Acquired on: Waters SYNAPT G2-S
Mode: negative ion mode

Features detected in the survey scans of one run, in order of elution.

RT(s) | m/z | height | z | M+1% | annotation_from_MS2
188 | 447.093 | 1.1e4 | - | - |
188 | 553.102 | 1.0e4 | 1 | 30 |
188 | 215.002 | 9.7e3 | - | - |
188 | 413.145 | 6.8e3 | - | - |
188 | 481.100 | 5.9e3 | - | - |
188 | 258.135 | 2.7e3 | - | - |
188 | 273.043 | 2.5e3 | - | - |
192 | 242.140 | 2.0e4 | - | - |
192 | 271.156 | 9.7e3 | - | - |
192 | 347.135 | 9.2e3 | - | - |
192 | 491.120 | 4.0e3 | - | - |
192 | 401.037 | 3.2e3 | - | - |
192 | 333.156 | 3.0e3 | - | - |
197 | 515.087 | 1.7e5 | 1 | 20 |
197 | 325.093 | 2.9e4 | - | - |
197 | 399.166 | 1.7e4 | - | - |
197 | 332.118 | 1.3e4 | 1 | 19 |
197 | 433.114 | 8.1e3 | - | - |
200 | 333.008 | 1.2e6 | 1 | 13 | C15H9O7S-
200 | 253.051 | 6.4e5 | 1 | 13 |
200 | 385.187 | 2.0e4 | - | - |
200 | 201.114 | 1.9e4 | - | - |
200 | 433.209 | 1.5e4 | - | - |
200 | 363.167 | 1.2e4 | - | - |
200 | 377.146 | 9.4e3 | - | - |
200 | 347.172 | 7.8e3 | - | - |
200 | 452.957 | 6.8e3 | - | - |
200 | 547.147 | 5.1e3 | - | - |
200 | 224.048 | 4.7e3 | - | - |
200 | 223.040 | 3.7e3 | - | - |
200 | 209.061 | 3.2e3 | - | - |
205 | 333.084 | 9.8e3 | - | - |
205 | 336.026 | 9.8e3 | - | - |
205 | 232.995 | 8.8e3 | - | - |
205 | 447.130 | 5.5e3 | - | - |
205 | 225.055 | 4.0e3 | - | - |
205 | 195.046 | 3.9e3 | - | - |
205 | 637.142 | 3.6e3 | - | - |
209 | 363.018 | 6.7e4 | 1 | 16 | C16H11O8S-
209 | 269.045 | 3.4e4 | - | - |
209 | 277.130 | 2.9e4 | - | - |
209 | 283.061 | 2.4e4 | 1 | 15 |
209 | 289.166 | 2.4e4 | - | - |
209 | 199.007 | 2.0e4 | - | - |
209 | 242.140 | 1.2e4 | - | - |
209 | 268.038 | 9.2e3 | - | - |
209 | 119.050 | 4.6e3 | - | - |
209 | 405.213 | 4.5e3 | - | - |
209 | 247.155 | 4.4e3 | - | - |
212 | 211.044 | 3.2e4 | - | - | C10H11O3S-
212 | 306.138 | 2.3e4 | - | - |
212 | 295.130 | 1.3e4 | - | - |
212 | 291.091 | 1.1e4 | 1 | 15 |
212 | 461.074 | 5.9e3 | - | - |
212 | 137.025 | 4.4e3 | - | - |
212 | 362.164 | 3.2e3 | - | - |
217 | 187.098 | 1.1e5 | - | - | C9H15O4-
217 | 125.097 | 2.1e4 | - | - |
217 | 209.080 | 1.4e4 | - | - |
217 | 229.018 | 5.3e3 | - | - |
217 | 358.841 | 5.0e3 | - | - |
217 | 281.103 | 3.2e3 | - | - |
217 | 287.023 | 3.2e3 | - | - |
217 | 269.140 | 3.1e3 | - | - |
217 | 171.103 | 2.9e3 | - | - |
217 | 405.177 | 2.7e3 | - | - |
221 | 268.065 | 7.0e4 | 1 | 14 | C12H14NO4S-
221 | 383.171 | 3.6e4 | - | - |
221 | 515.087 | 2.0e4 | 1 | 27 |
221 | 485.167 | 2.0e4 | - | - |
221 | 217.018 | 1.2e4 | - | - |
221 | 503.121 | 1.2e4 | - | - |
221 | 193.035 | 9.2e3 | - | - |
221 | 388.015 | 3.7e3 | 1 | 21 |
221 | 347.135 | 3.7e3 | - | - |
221 | 354.989 | 3.4e3 | - | - |
226 | 336.149 | 3.5e4 | - | - |
226 | 254.140 | 2.7e4 | - | - |
226 | 321.156 | 2.1e4 | 1 | 16 |
226 | 252.034 | 1.2e4 | - | - |
226 | 245.139 | 8.4e3 | - | - |
226 | 505.099 | 7.4e3 | - | - |
226 | 383.044 | 7.2e3 | 1 | 20 |
226 | 282.135 | 6.2e3 | - | - |
226 | 381.101 | 5.8e3 | 1 | 29 |
226 | 172.077 | 4.7e3 | - | - |
226 | 509.040 | 3.6e3 | - | - |
226 | 427.198 | 3.4e3 | - | - |
226 | 243.124 | 3.3e3 | - | - |
226 | 441.105 | 3.2e3 | - | - |
226 | 365.089 | 3.2e3 | - | - |
226 | 425.182 | 2.7e3 | - | - |
226 | 695.177 | 2.6e3 | 1 | 31 |
229 | 349.003 | 3.6e4 | 1 | 16 |
229 | 447.130 | 1.1e4 | - | - |
229 | 256.156 | 7.0e3 | - | - |
229 | 134.895 | 5.5e3 | - | - |
229 | 238.892 | 5.2e3 | - | - |
229 | 306.138 | 4.1e3 | - | - |
229 | 389.145 | 3.6e3 | - | - |
234 | 387.167 | 1.6e4 | - | - |
234 | 260.874 | 1.0e4 | - | - |
234 | 270.136 | 8.1e3 | - | - |
234 | 306.996 | 5.8e3 | - | - |
234 | 199.098 | 3.2e3 | - | - |
234 | 254.857 | 2.8e3 | - | - |
238 | 385.151 | 4.6e3 | - | - |
238 | 247.839 | 2.7e3 | - | - |
238 | 180.913 | 2.6e3 | - | - |
238 | 380.823 | 2.6e3 | - | - |
241 | 380.176 | 3.3e4 | 1 | 18 |
241 | 505.137 | 2.2e4 | - | - |
241 | 348.149 | 1.4e4 | - | - |
241 | 361.188 | 1.2e4 | - | - |
241 | 453.175 | 6.2e3 | - | - |
241 | 475.089 | 5.5e3 | - | - |
241 | 399.131 | 3.4e3 | - | - |
246 | 449.110 | 2.7e5 | - | - | C21H21O11-
246 | 385.188 | 1.7e5 | 1 | 19 |
246 | 273.077 | 7.8e4 | - | - |
246 | 346.133 | 7.3e3 | - | - |
246 | 243.124 | 3.5e3 | - | - |
246 | 271.061 | 3.5e3 | - | - |
246 | 373.150 | 3.0e3 | - | - |
246 | 404.175 | 2.5e3 | - | - |
250 | 337.039 | 2.5e5 | 1 | 14 | C15H13O7S-
250 | 269.140 | 3.1e4 | - | - |
250 | 433.114 | 6.7e3 | - | - |
250 | 407.009 | 4.3e3 | 1 | 17 |
250 | 401.182 | 4.1e3 | - | - |
250 | 571.113 | 3.5e3 | - | - |
250 | 241.145 | 3.3e3 | - | - |
250 | 557.134 | 2.6e3 | 1 | 28 |
254 | 268.156 | 6.2e5 | - | - |
254 | 388.105 | 8.1e4 | - | - |
254 | 263.129 | 7.7e3 | - | - |
258 | 253.051 | 1.4e5 | 1 | 14 |
258 | 186.114 | 3.3e4 | - | - |
258 | 255.066 | 2.7e4 | - | - |
258 | 383.171 | 1.3e4 | - | - |
258 | 361.151 | 1.2e4 | 1 | 14 |
258 | 273.171 | 9.6e3 | - | - |
258 | 198.114 | 8.8e3 | - | - |
258 | 171.102 | 4.3e3 | - | - |
258 | 435.224 | 4.1e3 | - | - |
258 | 447.130 | 3.2e3 | - | - |
263 | 260.098 | 2.2e4 | - | - |
263 | 387.166 | 1.8e4 | - | - |
263 | 425.182 | 4.7e3 | - | - |
263 | 199.098 | 4.5e3 | - | - |
263 | 282.135 | 3.6e3 | - | - |
263 | 507.116 | 2.7e3 | - | - |
266 | 373.187 | 1.8e5 | - | - | C18H29O8-
266 | 449.109 | 2.9e4 | 1 | 19 | C21H21O11-
266 | 441.175 | 1.6e4 | - | - |
266 | 351.018 | 6.0e3 | 1 | 16 |
266 | 285.080 | 2.5e3 | - | - |
270 | 263.129 | 1.5e4 | - | - | C15H19O4-
270 | 267.160 | 1.4e4 | - | - |
270 | 347.171 | 3.8e3 | - | - |
270 | 463.125 | 3.6e3 | - | - |
270 | 391.105 | 3.4e3 | - | - |
275 | 380.175 | 1.7e4 | - | - |
275 | 262.112 | 9.2e3 | - | - |
275 | 433.208 | 6.5e3 | - | - |
275 | 439.161 | 5.0e3 | - | - |
275 | 321.157 | 4.2e3 | - | - |
275 | 395.171 | 3.1e3 | - | - |
278 | 383.172 | 2.9e4 | 1 | 19 |
278 | 387.203 | 1.1e4 | 1 | 24 |
278 | 266.140 | 9.8e3 | - | - |
278 | 175.025 | 6.5e3 | - | - |
278 | 263.006 | 6.3e3 | 1 | 11 |
278 | 503.121 | 4.4e3 | - | - |
278 | 290.107 | 4.3e3 | - | - |
278 | 113.025 | 3.5e3 | - | - |
283 | 379.143 | 7.5e3 | - | - |
283 | 265.145 | 5.3e3 | - | - |
287 | 229.018 | 1.3e4 | - | - | C9H9O5S-
287 | 287.107 | 8.2e3 | - | - |
287 | 375.167 | 5.7e3 | - | - |
287 | 364.997 | 4.2e3 | 1 | 20 |
287 | 256.156 | 3.8e3 | - | - |
287 | 119.050 | 3.3e3 | - | - |
291 | 321.045 | 2.0e6 | 1 | 13 |
291 | 241.087 | 1.7e4 | 1 | 15 | C15H13O3-
291 | 462.976 | 6.9e3 | 1 | 24 |
291 | 121.030 | 4.7e3 | 1 | 13 |
291 | 389.032 | 4.4e3 | 1 | 19 |
295 | 343.027 | 2.1e4 | 1 | 16 |
295 | 440.994 | 1.7e4 | 1 | 20 |
295 | 665.078 | 1.1e4 | 1 | 32 |
295 | 135.045 | 3.6e3 | - | - |
295 | 321.070 | 3.4e3 | 2 | 22 |
295 | 149.061 | 3.0e3 | - | - |
295 | 484.958 | 2.5e3 | - | - |
298 | 221.080 | 9.1e3 | - | - |
298 | 199.098 | 8.8e3 | 1 | 11 |
298 | 319.048 | 6.2e3 | - | - |
303 | 201.113 | 6.0e3 | - | - |
